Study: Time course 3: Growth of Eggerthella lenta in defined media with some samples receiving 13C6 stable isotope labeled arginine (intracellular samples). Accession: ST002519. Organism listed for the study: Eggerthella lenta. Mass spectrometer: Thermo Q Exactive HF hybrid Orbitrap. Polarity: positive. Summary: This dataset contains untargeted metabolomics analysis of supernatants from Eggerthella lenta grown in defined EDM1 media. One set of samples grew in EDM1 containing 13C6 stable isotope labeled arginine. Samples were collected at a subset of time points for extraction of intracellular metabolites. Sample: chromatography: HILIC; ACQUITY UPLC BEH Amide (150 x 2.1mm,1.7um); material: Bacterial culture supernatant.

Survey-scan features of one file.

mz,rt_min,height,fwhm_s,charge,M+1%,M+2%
227.2196,4.09,3.3e4,5,-,-,-
115.0948,4.10,3.4e4,32,-,-,-
314.0144,4.10,2.7e4,11,-,-,-
214.0570,4.11,1.3e5,2,-,-,-
214.1259,4.11,9.1e4,4,-,-,-
80.0496,4.11,3.7e4,20,-,-,-
160.0312,4.11,2.7e4,6,-,-,-
214.0311,4.12,2.8e5,5,-,-,-
166.0978,4.12,1.5e5,93,-,-,-
183.9839,4.12,1.1e5,4,-,-,-
214.1190,4.12,1.1e5,15,-,-,-
196.1561,4.12,8.7e4,7,-,-,-
196.1176,4.12,6.5e4,10,-,-,-
60.0575,4.12,4.7e4,5,-,-,-
432.8230,4.12,4.5e4,8,-,-,-
241.2282,4.12,3.5e4,4,-,-,-
309.8955,4.12,3.5e4,4,-,-,-
181.1388,4.12,3.4e4,4,-,-,-
98.0137,4.12,3.2e4,7,-,-,-
221.9933,4.12,3.2e4,8,-,-,-
109.0761,4.12,3.1e4,11,-,-,-
144.9888,4.13,6.9e4,19,-,-,-
231.1292,4.13,5.2e4,6,-,-,-
213.9753,4.13,3.9e4,15,-,-,-
154.1341,4.13,3.3e4,39,-,-,-
203.1254,4.13,3.1e4,11,-,-,-
222.1847,4.13,3.0e4,3,-,-,-
106.0499,4.14,2.8e4,14,-,-,-
214.0636,4.15,1.2e5,7,-,-,-
170.1539,4.15,4.3e4,9,-,-,-
99.0917,4.15,4.2e4,12,-,-,-
99.9692,4.15,3.7e4,8,-,-,-
119.9752,4.15,3.5e4,6,-,-,-
141.9712,4.15,3.4e4,5,-,-,-
408.3686,4.15,3.3e4,5,-,-,-
183.0037,4.15,3.1e4,5,-,-,-
73.0890,4.15,2.8e4,12,-,-,-
88.0215,4.15,2.6e4,6,-,-,-
198.1344,4.16,3.2e4,16,-,-,-
200.0749,4.16,2.7e4,6,-,-,-
198.1598,4.17,3.7e4,8,-,-,-
60.0575,4.18,4.1e4,4,-,-,-
213.2079,4.19,1.1e5,8,-,-,-
196.1872,4.19,6.1e4,20,-,-,-
135.1018,4.19,3.9e4,28,-,-,-
183.0326,4.19,3.7e4,5,-,-,-
214.1089,4.20,3.1e5,7,1,13,-
214.1156,4.20,1.4e5,22,-,-,-
215.1053,4.20,1.1e5,12,-,-,-
198.1959,4.20,8.8e4,7,-,-,-
196.1191,4.20,7.6e4,17,-,-,-
74.0852,4.20,6.9e4,7,-,-,-
183.0006,4.20,4.8e4,17,-,-,-
363.7899,4.20,4.7e4,24,-,-,-
168.9197,4.20,3.6e4,9,-,-,-
214.9723,4.22,1.3e5,11,-,-,-
217.0980,4.22,7.7e4,34,-,-,-
187.0169,4.22,2.9e4,7,-,-,-
213.2127,4.23,1.3e5,11,-,-,-
78.0423,4.23,5.4e4,54,-,-,-
110.5218,4.23,3.7e4,12,-,-,-
142.4353,4.23,3.1e4,9,-,-,-
115.9642,4.24,8.3e4,33,-,-,-
176.1438,4.24,4.2e4,44,-,-,-
400.8222,4.24,3.9e4,29,-,-,-
93.0404,4.24,3.9e4,9,-,-,-
184.5399,4.24,3.8e4,12,-,-,-
91.0417,4.24,3.3e4,14,-,-,-
197.9800,4.24,3.3e4,14,-,-,-
198.1768,4.24,2.5e5,7,-,-,-
195.1234,4.24,1.1e5,14,-,-,-
313.9290,4.24,4.4e4,17,-,-,-
115.0948,4.24,3.6e4,14,-,-,-
172.0973,4.24,3.6e4,10,-,-,-
195.3998,4.24,3.6e4,8,-,-,-
73.0890,4.24,3.3e4,6,-,-,-
196.9437,4.24,3.2e4,8,-,-,-
482.4054,4.24,2.8e4,7,-,-,-
126.1109,4.24,2.8e4,11,-,-,-
214.1493,4.25,2.8e5,4,1,14,-
144.9570,4.25,9.0e4,6,-,-,-
226.0125,4.25,7.4e4,18,-,-,-
214.2043,4.25,5.4e4,29,-,-,-
213.9725,4.25,3.7e4,4,-,-,-
200.1848,4.25,2.8e4,6,-,-,-
196.1836,4.27,1.1e5,16,-,-,-
182.9694,4.27,5.6e4,15,-,-,-
151.0966,4.27,5.3e4,7,-,-,-
227.2197,4.27,4.9e4,14,-,-,-
200.0746,4.27,4.1e4,12,-,-,-
210.1848,4.27,3.8e4,30,-,-,-
215.0353,4.27,3.7e4,14,-,-,-
337.1212,4.27,3.4e4,8,-,-,-
161.9735,4.27,3.0e4,12,-,-,-
304.9018,4.27,2.9e4,7,-,-,-
116.9744,4.27,2.9e4,4,-,-,-
182.9929,4.28,2.1e5,21,-,-,-
314.0145,4.28,4.4e4,8,-,-,-
542.7006,4.28,2.9e4,6,-,-,-
214.9776,4.28,8.7e4,8,-,-,-
197.1683,4.30,1.1e5,12,-,-,-
194.1181,4.30,4.9e4,17,-,-,-
99.9691,4.31,4.0e4,3,-,-,-
109.0762,4.31,3.2e4,2,-,-,-
114.9564,4.32,1.5e5,79,-,-,-
214.0602,4.32,9.1e4,9,-,-,-
169.1701,4.32,5.6e4,23,-,-,-
245.1143,4.32,4.7e4,19,-,-,-
336.3112,4.32,4.2e4,18,-,-,-
137.9985,4.32,4.2e4,9,-,-,-
144.9625,4.32,4.2e4,18,-,-,-
168.1579,4.32,3.7e4,9,-,-,-
198.1342,4.32,3.6e4,6,-,-,-
222.1849,4.32,3.2e4,7,-,-,-
540.7245,4.32,2.7e4,4,-,-,-
141.9887,4.32,7.2e4,12,-,-,-
214.0669,4.33,1.9e5,6,-,-,-
141.9691,4.33,6.8e4,4,-,-,-
651.6799,4.33,3.8e4,13,-,-,-
344.2281,4.33,3.3e4,9,-,-,-
356.0439,4.33,3.0e4,6,-,-,-
462.1473,4.33,2.8e4,4,-,-,-
196.1522,4.34,7.9e4,16,-,-,-
187.9814,4.34,4.5e4,6,-,-,-
77.9989,4.34,4.5e4,6,-,-,-
182.1538,4.34,3.3e4,18,-,-,-
186.9565,4.34,3.1e4,9,-,-,-
119.9752,4.34,2.8e4,5,-,-,-
198.1769,4.36,3.1e5,9,-,-,-
182.9756,4.36,2.2e5,16,-,-,-
184.9894,4.36,1.3e5,57,-,-,-
181.9932,4.36,1.1e5,52,-,-,-
214.1227,4.36,8.5e4,5,-,-,-
60.0576,4.36,6.3e4,10,-,-,-
241.2282,4.36,4.3e4,24,-,-,-
165.1389,4.36,3.9e4,24,-,-,-
184.1337,4.36,3.7e4,4,-,-,-
204.1491,4.36,3.4e4,12,-,-,-
99.0137,4.36,7.5e4,14,-,-,-
140.9668,4.36,6.8e4,10,-,-,-
300.2020,4.36,4.7e4,58,-,-,-
363.7900,4.36,3.4e4,9,-,-,-
154.1340,4.36,3.2e4,12,-,-,-
254.2234,4.36,3.1e4,7,-,-,-
131.1627,4.36,2.9e4,13,-,-,-
109.0225,4.36,2.9e4,7,-,-,-
96.9610,4.37,1.4e5,25,-,-,-
198.1959,4.37,8.7e4,10,-,-,-
239.1493,4.37,8.3e4,36,-,-,-
196.2206,4.37,7.7e4,8,-,-,-
357.8237,4.37,7.2e4,8,-,-,-
124.1123,4.37,5.5e4,20,-,-,-
94.0653,4.37,5.0e4,29,-,-,-
183.0034,4.37,4.8e4,10,-,-,-
214.2048,4.37,4.5e4,9,-,-,-
110.0602,4.37,3.8e4,10,-,-,-
211.1995,4.37,3.8e4,18,-,-,-
99.0917,4.37,3.6e4,18,-,-,-
423.7904,4.37,3.2e4,4,-,-,-
182.9416,4.38,5.3e4,7,-,-,-
331.9165,4.38,5.0e4,10,-,-,-
213.9680,4.38,4.2e4,4,-,-,-
101.0710,4.38,4.0e4,22,-,-,-
198.2379,4.38,3.0e4,4,-,-,-
208.1699,4.39,5.7e4,111,-,-,-
214.0705,4.40,3.2e5,20,-,-,-
213.2128,4.40,1.3e5,5,-,-,-
313.9290,4.41,4.1e4,9,-,-,-
60.0575,4.42,6.4e4,7,-,-,-
206.0669,4.42,4.4e4,12,-,-,-
322.2855,4.42,2.5e4,6,-,-,-
226.0127,4.43,7.4e4,5,-,-,-
117.1104,4.43,4.8e4,2,-,-,-
88.9685,4.43,4.1e4,19,-,-,-
168.1580,4.43,3.7e4,11,-,-,-
109.0762,4.43,3.7e4,7,-,-,-
142.4355,4.43,3.2e4,9,-,-,-
221.9935,4.43,3.1e4,5,-,-,-
182.2920,4.43,3.0e4,6,-,-,-
116.9743,4.43,3.0e4,5,-,-,-
141.4841,4.43,2.9e4,4,-,-,-
182.9763,4.44,2.3e5,16,-,-,-
214.9776,4.44,9.1e4,10,-,-,-
405.8245,4.44,8.8e4,4,-,-,-
230.2478,4.44,8.4e4,45,-,-,-
93.0739,4.44,5.8e4,17,-,-,-
233.1220,4.44,5.8e4,56,-,-,-
219.0483,4.44,5.2e4,9,-,-,-
198.1598,4.44,3.1e4,4,-,-,-
104.1071,4.44,2.7e4,6,-,-,-
196.1591,4.45,2.6e5,124,-,-,-
183.9851,4.45,1.7e5,6,-,-,-
196.1562,4.45,7.6e4,6,-,-,-
99.9691,4.45,6.0e4,3,-,-,-
198.1346,4.45,3.4e4,5,-,-,-
214.0673,4.47,1.4e5,7,-,-,-
200.0746,4.47,4.3e4,14,-,-,-
108.5176,4.47,2.9e4,5,-,-,-
141.9744,4.47,2.6e4,10,-,-,-
214.1089,4.48,3.0e5,5,-,-,-
196.1883,4.48,6.3e4,10,-,-,-
141.9703,4.48,5.8e4,16,-,-,-
213.9685,4.48,4.1e4,5,-,-,-
197.1683,4.49,8.2e4,14,-,-,-
218.0911,4.49,4.8e4,27,-,-,-
364.7977,4.50,1.5e5,62,-,-,-
158.9489,4.50,1.3e5,52,-,-,-
74.0940,4.50,1.3e5,4,-,-,-
139.9988,4.50,1.3e5,66,-,-,-
237.2325,4.50,9.8e4,36,-,-,-
140.9668,4.50,7.4e4,8,-,-,-
432.8229,4.50,4.3e4,7,-,-,-
394.3526,4.50,3.6e4,7,-,-,-
286.8920,4.51,2.7e5,60,-,-,-
303.9042,4.51,1.5e5,41,-,-,-
214.1191,4.51,1.1e5,11,-,-,-
248.8629,4.51,7.4e4,2,-,-,-
121.0398,4.51,7.2e4,14,-,-,-
217.0980,4.51,6.6e4,14,-,-,-
431.8240,4.51,6.3e4,32,-,-,-
228.2322,4.51,5.6e4,14,-,-,-
74.1086,4.51,5.6e4,5,-,-,-
99.0554,4.51,5.4e4,26,-,-,-
337.1214,4.51,4.7e4,43,-,-,-
143.1544,4.51,3.7e4,6,-,-,-
336.8029,4.51,3.3e4,5,-,-,-
537.7264,4.51,3.2e4,4,-,-,-
112.9669,4.51,3.2e4,14,-,-,-
394.7934,4.51,3.0e4,10,-,-,-
104.8972,4.51,3.0e4,6,-,-,-
128.9509,4.52,2.9e5,60,-,-,-
198.1768,4.52,2.9e5,7,-,-,-
264.8733,4.52,2.3e5,42,-,-,-
332.9115,4.52,9.7e4,49,-,-,-
209.9459,4.52,6.1e4,109,-,-,-
536.7274,4.52,4.9e4,18,-,-,-
114.9352,4.52,4.0e4,25,-,-,-
509.7205,4.52,3.2e4,6,-,-,-
96.9610,4.53,1.5e5,25,-,-,-
538.7232,4.53,1.3e5,34,-,-,-
215.1052,4.53,1.3e5,17,-,-,-
198.1961,4.53,1.1e5,12,-,-,-
183.0302,4.53,8.4e4,5,-,-,-
74.1081,4.53,7.7e4,7,-,-,-
214.0540,4.53,6.7e4,15,-,-,-
198.1943,4.53,6.0e4,7,-,-,-
181.1700,4.53,5.9e4,28,-,-,-
462.7279,4.53,4.8e4,8,-,-,-
371.3157,4.53,4.5e4,8,-,-,-
196.1445,4.53,4.4e4,9,-,-,-
302.9160,4.53,4.0e4,20,-,-,-
338.3419,4.53,3.8e4,8,-,-,-
154.1340,4.53,3.8e4,4,-,-,-
188.1067,4.53,3.6e4,4,-,-,-
336.3115,4.53,3.6e4,6,-,-,-
214.1462,4.53,3.3e5,4,-,-,-
214.0292,4.53,2.1e5,2,-,-,-
154.1228,4.53,4.1e4,12,-,-,-
187.9813,4.53,3.9e4,6,-,-,-
481.7253,4.53,3.2e4,7,-,-,-
171.1128,4.53,2.7e4,7,-,-,-
214.0587,4.54,9.1e4,8,-,-,-
195.1857,4.55,7.6e4,61,-,-,-
144.9887,4.55,6.3e4,16,-,-,-
71.9711,4.55,5.2e4,62,-,-,-
309.8953,4.55,4.7e4,16,-,-,-
149.0235,4.55,4.3e4,5,-,-,-
198.2366,4.55,3.5e4,12,-,-,-
121.0649,4.55,2.9e4,8,-,-,-
435.8198,4.56,6.7e4,26,-,-,-
258.8858,4.56,5.9e4,24,-,-,-
331.9168,4.56,5.5e4,41,-,-,-
651.6805,4.56,5.5e4,40,-,-,-
168.9198,4.56,4.8e4,29,-,-,-
71.9722,4.56,4.1e4,59,-,-,-
194.1591,4.56,4.0e4,6,-,-,-
90.0914,4.56,3.8e4,13,-,-,-
390.7974,4.56,3.7e4,23,-,-,-
196.9436,4.56,3.1e4,5,-,-,-
183.0036,4.57,3.3e4,5,-,-,-
420.3184,4.57,2.8e4,7,-,-,-
179.0643,4.58,3.1e4,4,-,-,-
137.0002,4.59,2.0e5,58,-,-,-
197.1682,4.59,8.2e4,7,-,-,-
155.9744,4.59,6.7e4,12,-,-,-
434.8217,4.59,6.1e4,37,-,-,-
194.1180,4.59,6.0e4,10,-,-,-
277.8604,4.59,4.9e4,15,-,-,-
176.9598,4.59,4.8e4,34,-,-,-
256.1761,4.59,3.2e4,6,-,-,-
180.0224,4.59,2.9e4,5,-,-,-
125.0711,4.60,2.9e5,72,-,-,-
244.8669,4.60,9.1e4,23,-,-,-
196.1194,4.60,7.9e4,29,-,-,-
99.0137,4.60,7.5e4,7,-,-,-
70.9419,4.60,6.5e4,44,-,-,-
141.9706,4.60,5.8e4,7,-,-,-
100.0393,4.60,4.4e4,12,-,-,-
142.4357,4.60,3.4e4,7,-,-,-
106.0500,4.60,3.1e4,6,-,-,-
326.9204,4.61,2.6e5,56,-,-,-
196.1594,4.61,2.4e5,116,-,-,-
291.8846,4.61,1.7e5,41,-,-,-
160.9695,4.61,1.2e5,21,-,-,-
327.9187,4.61,1.1e5,11,-,-,-
196.1555,4.61,8.8e4,5,-,-,-
140.9668,4.61,7.6e4,8,-,-,-
223.0543,4.61,5.7e4,54,-,-,-
99.9691,4.61,4.5e4,12,-,-,-
438.3790,4.61,4.2e4,4,-,-,-
80.0496,4.61,3.6e4,18,-,-,-
88.0216,4.61,3.1e4,6,-,-,-
214.0706,4.62,3.1e5,6,-,-,-
100.9321,4.62,3.1e5,62,-,-,-
141.9520,4.62,2.9e5,7,-,-,-
214.1494,4.62,2.9e5,7,-,-,-
182.9763,4.62,2.5e5,22,-,-,-
182.9775,4.62,2.5e5,7,-,-,-
392.7926,4.62,1.5e5,57,-,-,-
74.0940,4.62,1.5e5,11,-,-,-
89.5068,4.62,1.5e5,30,-,-,-
141.9909,4.62,8.8e4,10,-,-,-
183.0323,4.62,6.2e4,9,-,-,-
161.9734,4.62,4.5e4,45,-,-,-
290.2689,4.62,4.1e4,7,-,-,-
139.9601,4.62,4.1e4,9,-,-,-
117.9597,4.62,3.6e4,23,-,-,-
302.3053,4.62,3.5e4,3,-,-,-
119.0713,4.62,3.3e4,18,-,-,-
214.9723,4.63,1.4e5,12,-,-,-
304.9023,4.63,5.0e4,35,-,-,-
144.9625,4.63,3.7e4,13,-,-,-
182.2916,4.63,2.9e4,6,-,-,-
158.0241,4.64,9.5e4,3,-,-,-
214.0564,4.64,6.0e4,3,-,-,-
90.0914,4.64,4.0e4,9,-,-,-
306.9019,4.65,8.2e4,30,-,-,-
114.9671,4.66,9.9e4,46,-,-,-
184.1336,4.66,5.0e4,5,-,-,-
133.9600,4.66,4.8e4,24,-,-,-
99.0917,4.66,3.4e4,6,-,-,-
183.6832,4.66,3.0e4,10,-,-,-
121.0649,4.66,2.9e4,3,-,-,-
198.1768,4.67,2.7e5,10,-,-,-
141.9879,4.67,6.2e4,10,-,-,-
274.2742,4.68,2.1e5,25,1,22,-
158.9725,4.68,1.6e5,71,-,-,-
182.9393,4.68,8.8e4,13,-,-,-
197.1681,4.68,7.9e4,6,-,-,-
198.1599,4.68,4.0e4,11,-,-,-
359.8189,4.68,2.7e5,72,-,-,-
182.1905,4.68,1.9e5,17,1,16,-
159.0267,4.68,6.3e4,39,-,-,-
127.9676,4.68,4.0e4,16,-,-,-
119.9753,4.68,3.6e4,10,-,-,-
201.8653,4.68,3.5e4,9,-,-,-
98.0137,4.68,3.4e4,5,-,-,-
145.9892,4.68,2.7e4,7,-,-,-
196.1557,4.69,9.0e4,7,-,-,-
214.0332,4.70,3.0e5,12,-,-,-
214.0530,4.70,9.2e4,3,-,-,-
198.1953,4.70,6.1e4,6,-,-,-
277.8602,4.70,3.7e4,3,-,-,-
338.3418,4.70,3.3e4,3,-,-,-
318.7925,4.71,2.3e5,53,-,-,-
214.1122,4.71,2.1e5,3,-,-,-
182.9977,4.71,1.0e5,31,-,-,-
140.9666,4.71,9.2e4,5,-,-,-
60.0576,4.71,8.6e4,16,-,-,-
182.9690,4.71,7.2e4,4,-,-,-
184.1813,4.71,5.8e4,24,-,-,-
97.9729,4.71,5.1e4,6,-,-,-
88.9684,4.71,4.2e4,7,-,-,-
154.1340,4.71,4.1e4,16,-,-,-
146.0965,4.71,3.8e4,11,-,-,-
111.9685,4.72,2.3e5,54,-,-,-
214.1296,4.72,8.1e4,12,-,-,-
111.9845,4.72,7.9e4,25,-,-,-
156.1385,4.72,4.8e4,29,-,-,-
94.0653,4.72,3.8e4,13,-,-,-
80.0495,4.72,3.8e4,4,-,-,-
200.0743,4.72,3.5e4,7,-,-,-
101.0710,4.72,3.3e4,17,-,-,-
99.0137,4.73,7.7e4,5,-,-,-
169.9774,4.73,7.3e4,38,-,-,-
213.2073,4.73,6.5e4,7,-,-,-
214.9774,4.73,5.8e4,7,-,-,-
214.2026,4.73,4.2e4,6,-,-,-
371.3157,4.73,3.3e4,8,-,-,-
64.0159,4.73,2.8e4,9,-,-,-
214.0457,4.74,7.4e4,8,-,-,-
74.1082,4.74,6.7e4,16,-,-,-
169.1702,4.74,5.4e4,8,-,-,-
432.8227,4.74,5.4e4,16,-,-,-
336.8029,4.74,4.5e4,11,-,-,-
438.3793,4.74,4.1e4,18,-,-,-
143.1543,4.74,3.7e4,25,-,-,-
193.1424,4.74,3.3e4,6,-,-,-
336.3111,4.74,2.8e4,4,-,-,-
214.1455,4.75,3.0e5,9,-,-,-
